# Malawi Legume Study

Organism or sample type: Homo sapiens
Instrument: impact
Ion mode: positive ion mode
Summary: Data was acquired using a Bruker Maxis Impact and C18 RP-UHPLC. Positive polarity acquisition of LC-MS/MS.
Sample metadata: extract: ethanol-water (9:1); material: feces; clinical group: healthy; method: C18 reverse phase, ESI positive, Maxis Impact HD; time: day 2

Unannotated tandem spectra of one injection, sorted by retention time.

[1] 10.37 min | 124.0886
large, 40-100% | 124.087
small, 0-10% | 83.059

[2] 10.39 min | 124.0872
large, 40-100% | 124.087
small, 0-10% | 83.056, 107.056

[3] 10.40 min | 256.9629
large, 40-100% | 90.976
medium, 10-40% | 190.972
small, 0-10% | 87.098, 87.976, 90.953, 122.073, 122.982, 131.058, 170.968, 188.966, 189.059, 190.022, 208.876, 215.127

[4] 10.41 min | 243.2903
large, 40-100% | 107.963, 243.287
medium, 10-40% | 93.047, 107.938, 140.139, 173.097, 184.086, 201.026
small, 0-10% | 241.136

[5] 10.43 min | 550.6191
large, 40-100% | 298.348
medium, 10-40% | 80.948, 87.044, 90.975, 114.129, 141.077, 158.962, 175.954, 177.051, 182.206, 226.952, 247.111, 276.952, 281.993, 299.080, 299.257, 299.330, 323.790, 324.190, 334.959, 345.245, 353.126, 353.928, 373.083, 379.916, 400.804, 413.038, 413.223, 415.078, 433.983, 484.212, 484.523, 547.325, 547.397, 547.571, 548.626

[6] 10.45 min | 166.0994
large, 40-100% | 124.090, 166.100
medium, 10-40% | 107.062
small, 0-10% | 83.061, 125.069

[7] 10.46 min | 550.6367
large, 40-100% | 550.630
small, 0-10% | 108.916, 158.966, 170.033, 191.021, 203.040, 226.957, 237.140, 243.956, 246.983, 264.272, 265.258, 269.215, 290.922, 296.334, 298.343, 299.350, 312.055, 337.108, 355.021, 357.181, 402.251, 412.496, 416.965, 438.954, 481.900, 483.954, 485.027, 486.252, 527.706, 530.838, 538.623, 547.477, 548.352, 548.416, 548.606

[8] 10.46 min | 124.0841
large, 40-100% | 124.087
small, 0-10% | 83.059, 84.059, 122.101

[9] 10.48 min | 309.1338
large, 40-100% | 90.972, 101.071, 107.966, 158.963, 172.976, 266.139, 307.162
medium, 10-40% | 240.960, 307.224

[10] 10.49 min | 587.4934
large, 40-100% | 90.979, 226.948, 352.887
medium, 10-40% | 87.975, 132.940, 158.964, 197.227, 200.951, 208.917, 231.099, 279.170, 305.240, 315.136, 342.256, 403.955, 414.131, 422.109, 430.257, 431.923, 443.297, 450.998, 451.291, 470.929, 494.900, 514.900, 520.917, 521.072, 523.029, 545.009, 546.885, 546.995, 555.601, 583.471, 584.374, 584.812, 585.018

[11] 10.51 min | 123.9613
large, 40-100% | 123.964
small, 0-10% | 92.966, 101.950, 107.059

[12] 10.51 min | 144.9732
large, 40-100% | 121.966
medium, 10-40% | 131.962
small, 0-10% | 119.968, 122.038, 122.969, 123.942
